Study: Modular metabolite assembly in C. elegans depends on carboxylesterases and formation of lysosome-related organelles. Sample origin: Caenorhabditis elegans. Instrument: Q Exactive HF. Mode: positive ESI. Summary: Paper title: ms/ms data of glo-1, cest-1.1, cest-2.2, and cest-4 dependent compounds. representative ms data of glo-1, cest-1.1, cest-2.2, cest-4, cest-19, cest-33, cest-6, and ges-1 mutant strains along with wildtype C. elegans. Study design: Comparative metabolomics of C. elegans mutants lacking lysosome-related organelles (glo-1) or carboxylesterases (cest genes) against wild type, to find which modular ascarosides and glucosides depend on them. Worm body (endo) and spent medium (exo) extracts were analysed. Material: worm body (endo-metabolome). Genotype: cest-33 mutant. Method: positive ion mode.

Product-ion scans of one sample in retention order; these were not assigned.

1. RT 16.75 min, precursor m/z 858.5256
 ProductMz      Abund
   60.0811         48
   86.0951        260
  124.9980        144
  184.0733       1000

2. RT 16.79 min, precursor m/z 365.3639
 ProductMz      Abund
   67.0544         78
   69.0701         57
   70.0653       1000
   81.0693         76
   95.0820         72
  112.0828        304

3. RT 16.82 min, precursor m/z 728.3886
 ProductMz      Abund
   71.0731         56
   86.0952        402
  124.9980         54
  146.9818        100
  184.0733        329
  545.3235       1000
  669.3153        330

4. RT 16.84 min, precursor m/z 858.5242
 ProductMz      Abund
   60.0811         43
   86.0951        250
  124.9980        140
  184.0732       1000

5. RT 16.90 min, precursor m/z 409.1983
 ProductMz      Abund
   70.0652       1000
  112.0828        335
  409.1983        469

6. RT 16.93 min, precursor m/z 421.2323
 ProductMz      Abund
   57.0702         21
   80.9473         19
   86.0952         67
   90.9740         22
  124.9981         24
  146.9818        203
  184.0734        122
  203.0442         46
  216.9228         14
  221.0549         69
  321.1438        353
  341.1789         23
  376.2596         61
  421.2325       1000

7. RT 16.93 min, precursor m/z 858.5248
 ProductMz      Abund
   60.0811         46
   86.0951        264
  124.9980        152
  184.0732       1000

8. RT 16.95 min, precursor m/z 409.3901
 ProductMz      Abund
   70.0653       1000
  112.0828        362

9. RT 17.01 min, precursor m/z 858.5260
 ProductMz      Abund
   60.0811         47
   86.0952        260
  124.9980        149
  184.0733       1000

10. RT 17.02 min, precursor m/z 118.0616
 ProductMz      Abund
   53.0390        298
   58.0655        930
   59.0733       1000
   72.0809        202
   91.0515         42
   95.0456        177
  100.1077        323
  105.0402         68
  118.0616        682

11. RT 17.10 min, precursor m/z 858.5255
 ProductMz      Abund
   60.0811         48
   86.0951        263
  124.9980        147
  184.0732       1000

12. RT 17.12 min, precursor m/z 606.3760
 ProductMz      Abund
   60.0811         45
   86.0951        210
  124.9980        129
  184.0733       1000
  538.2878         72

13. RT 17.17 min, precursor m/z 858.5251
 ProductMz      Abund
   60.0811         45
   86.0951        253
  124.9980        141
  184.0732       1000

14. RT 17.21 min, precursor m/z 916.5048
 ProductMz      Abund
   67.0544         60
   71.0731         83
   79.0542         68
   81.0693         42
   86.0951        582
   91.0515        103
   93.0664         51
  105.0652         41
  124.9980         69
  146.9817        360
  184.0733        466
  643.4714         47
  665.4532       1000
  733.4638        152
  789.4454        247
  848.5189        124

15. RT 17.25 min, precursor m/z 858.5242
 ProductMz      Abund
   60.0810         44
   86.0951        255
  124.9979        149
  184.0731       1000

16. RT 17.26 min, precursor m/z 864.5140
 ProductMz      Abund
   60.0811         43
   71.0731         64
   86.0951        512
   91.0516         43
  124.9980        129
  146.9817        117
  184.0733       1000
  185.0766         43
  681.4478        745
  805.4404         65

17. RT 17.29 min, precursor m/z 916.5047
 ProductMz      Abund
   67.0545         63
   71.0731         72
   79.0542         68
   86.0952        542
   91.0516         96
   93.0665         50
  105.0653         43
  124.9981         67
  146.9818        332
  184.0734        411
  643.4717         42
  665.4537       1000
  733.4641        162
  789.4460        255
  848.5193        129
  857.4562         40

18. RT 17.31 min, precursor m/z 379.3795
 ProductMz      Abund
   70.0653       1000
  112.0828        337

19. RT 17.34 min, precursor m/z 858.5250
 ProductMz      Abund
   60.0811         47
   86.0951        267
  124.9980        149
  184.0732       1000

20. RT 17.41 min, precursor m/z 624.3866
 ProductMz      Abund
   60.0811         49
   86.0952        220
  124.9981        132
  184.0733       1000

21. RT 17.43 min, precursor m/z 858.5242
 ProductMz      Abund
   60.0811         50
   86.0951        278
  124.9980        152
  184.0733       1000

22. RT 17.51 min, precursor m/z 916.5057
 ProductMz      Abund
   67.0544         63
   71.0731         85
   79.0542         69
   81.0693         46
   86.0952        579
   91.0516        110
   93.0665         56
  105.0653         48
  124.9980         67
  146.9818        384
  184.0734        451
  643.4720         46
  665.4536       1000
  733.4639        187
  789.4460        272
  848.5193        127
  857.4559         44

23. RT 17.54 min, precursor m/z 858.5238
 ProductMz      Abund
   60.0811         48
   86.0951        272
  124.9980        143
  184.0733       1000

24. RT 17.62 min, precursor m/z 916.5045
 ProductMz      Abund
   67.0544         58
   71.0731         79
   79.0542         71
   86.0952        577
   91.0516        107
   93.0665         58
   95.0820         41
  105.0653         48
  124.9980         73
  146.9818        374
  184.0734        457
  643.4719         43
  665.4536       1000
  733.4640        181
  789.4458        255
  848.5193        131
  857.4568         49

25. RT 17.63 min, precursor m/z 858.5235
 ProductMz      Abund
   60.0811         43
   86.0951        266
  124.9980        143
  184.0733       1000

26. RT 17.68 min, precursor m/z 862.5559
 ProductMz      Abund
   60.0811         42
   86.0951        336
  124.9980        135
  146.9817         49
  184.0733       1000
  679.4318        233

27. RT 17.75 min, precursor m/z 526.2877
 ProductMz      Abund
   62.9820         85
  124.9356        332
  167.9796        406
  185.9901         46
  465.2349       1000
  526.2876        604

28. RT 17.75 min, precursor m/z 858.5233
 ProductMz      Abund
   60.0811         46
   86.0951        273
  124.9980        148
  184.0732       1000

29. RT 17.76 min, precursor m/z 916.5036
 ProductMz      Abund
   67.0544         66
   71.0731         83
   79.0542         69
   81.0693         46
   86.0951        642
   91.0516        109
   93.0665         57
  105.0653         47
  124.9980         82
  131.0846         44
  146.9817        402
  184.0733        521
  643.4715         45
  665.4534       1000
  733.4636        226
  789.4457        251
  848.5190        126
  857.4561         63

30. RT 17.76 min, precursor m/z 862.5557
 ProductMz      Abund
   60.0811         43
   86.0951        335
  124.9979        141
  146.9817         53
  184.0732       1000
  679.4313        219
  679.4871         40

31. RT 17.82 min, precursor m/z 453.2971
 ProductMz      Abund
   67.0544         46
   86.0951         64
   95.0820         46
  184.0733        174
  267.0989        313
  281.1147        125
  282.1225        729
  323.1609         47
  435.2867       1000
  453.2974        623

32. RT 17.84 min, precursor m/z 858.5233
 ProductMz      Abund
   60.0811         46
   86.0951        271
  124.9979        144
  184.0732       1000

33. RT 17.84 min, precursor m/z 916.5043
 ProductMz      Abund
   67.0544         61
   71.0731         81
   79.0542         70
   81.0693         43
   86.0951        590
   91.0516         99
   93.0665         51
  105.0653         49
  124.9980         68
  146.9818        380
  184.0733        442
  643.4718         44
  665.4536       1000
  733.4638        177
  789.4458        255
  848.5192        126
  857.4560         55

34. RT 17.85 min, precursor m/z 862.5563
 ProductMz      Abund
   60.0811         47
   86.0951        348
  124.9980        148
  146.9817         53
  184.0732       1000
  679.4307        150
  679.4875         44

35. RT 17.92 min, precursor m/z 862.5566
 ProductMz      Abund
   60.0811         43
   86.0951        328
  124.9980        145
  146.9818         48
  184.0733       1000
  679.4308        124

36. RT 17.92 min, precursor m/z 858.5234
 ProductMz      Abund
   60.0811         47
   86.0951        277
  124.9980        142
  184.0733       1000

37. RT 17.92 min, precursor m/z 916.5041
 ProductMz      Abund
   67.0544         64
   71.0731         78
   79.0542         67
   86.0951        567
   91.0516         96
   93.0665         52
  105.0653         45
  124.9980         68
  146.9817        374
  184.0733        425
  643.4716         41
  665.4534       1000
  733.4636        165
  789.4457        241
  848.5190        126
  857.4554         48

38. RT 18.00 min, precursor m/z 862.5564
 ProductMz      Abund
   60.0811         43
   86.0952        306
  124.9980        138
  146.9818         44
  184.0733       1000
  679.4305         95

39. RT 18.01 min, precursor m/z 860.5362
 ProductMz      Abund
   60.0810         50
   86.0951        356
  124.9979        154
  146.9817         88
  184.0732       1000
  677.4725         85

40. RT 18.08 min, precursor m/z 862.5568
 ProductMz      Abund
   60.0811         44
   86.0951        323
  124.9980        145
  146.9817         47
  184.0733       1000
  679.4297         87
  679.4883         41

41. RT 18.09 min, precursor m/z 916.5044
 ProductMz      Abund
   67.0544         59
   71.0731         77
   79.0542         65
   86.0951        597
   91.0516        100
   93.0665         64
   95.0820         42
  105.0653         44
  124.9980         73
  146.9818        376
  184.0733        475
  643.4716         48
  665.4534       1000
  733.4641        183
  789.4458        262
  848.5190        136
  857.4550         54

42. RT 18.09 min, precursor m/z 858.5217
 ProductMz      Abund
   60.0811         45
   86.0951        275
  124.9980        142
  184.0732       1000
  675.4584         45
  675.4948         46

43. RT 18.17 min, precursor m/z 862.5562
 ProductMz      Abund
   60.0811         45
   86.0951        316
  124.9980        141
  146.9817         52
  184.0732       1000
  679.4316         69
  679.4886         48

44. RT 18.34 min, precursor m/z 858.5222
 ProductMz      Abund
   60.0811         47
   86.0951        278
  124.9980        146
  184.0732       1000
  675.4943         41

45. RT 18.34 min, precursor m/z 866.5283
 ProductMz      Abund
   67.0544         53
   71.0731         74
   86.0951        589
   91.0515         61
  124.9980        117
  146.9817        163
  184.0733        807
  683.4633       1000
  807.4534        101

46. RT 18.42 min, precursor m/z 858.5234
 ProductMz      Abund
   60.0811         47
   86.0951        277
  124.9980        150
  184.0733       1000
  675.4943         42

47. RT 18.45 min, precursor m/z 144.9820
 ProductMz      Abund
   62.9293        341
  103.9503         62
  121.9635       1000
  144.9822        294

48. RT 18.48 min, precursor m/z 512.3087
 ProductMz      Abund
   62.9820        110
  124.9357        286
  167.9797        523
  451.2558       1000
  512.3085        707

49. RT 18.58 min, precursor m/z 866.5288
 ProductMz      Abund
   67.0544         45
   71.0731         67
   86.0951        549
   91.0515         66
  124.9980         77
  146.9817        164
  184.0733        584
  683.4631       1000
  807.4528         99

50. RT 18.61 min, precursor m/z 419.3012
 ProductMz      Abund
   67.0544         49
   81.0693         48
   95.0820         62
  110.0309         64
  136.0142         80
  153.0407       1000
  154.0247        136
  419.3015        820

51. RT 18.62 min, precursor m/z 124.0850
 ProductMz      Abund
   51.0315          9
   59.9302         21
   59.9421         10
   59.9553         12
   68.0481          8
   68.9523          9
   83.0598        105
   96.0408         16
   96.0813         12
   97.8929         10
  103.0084         11
  109.0459         10
  112.0351         22
  112.8810         11
  124.0852       1000
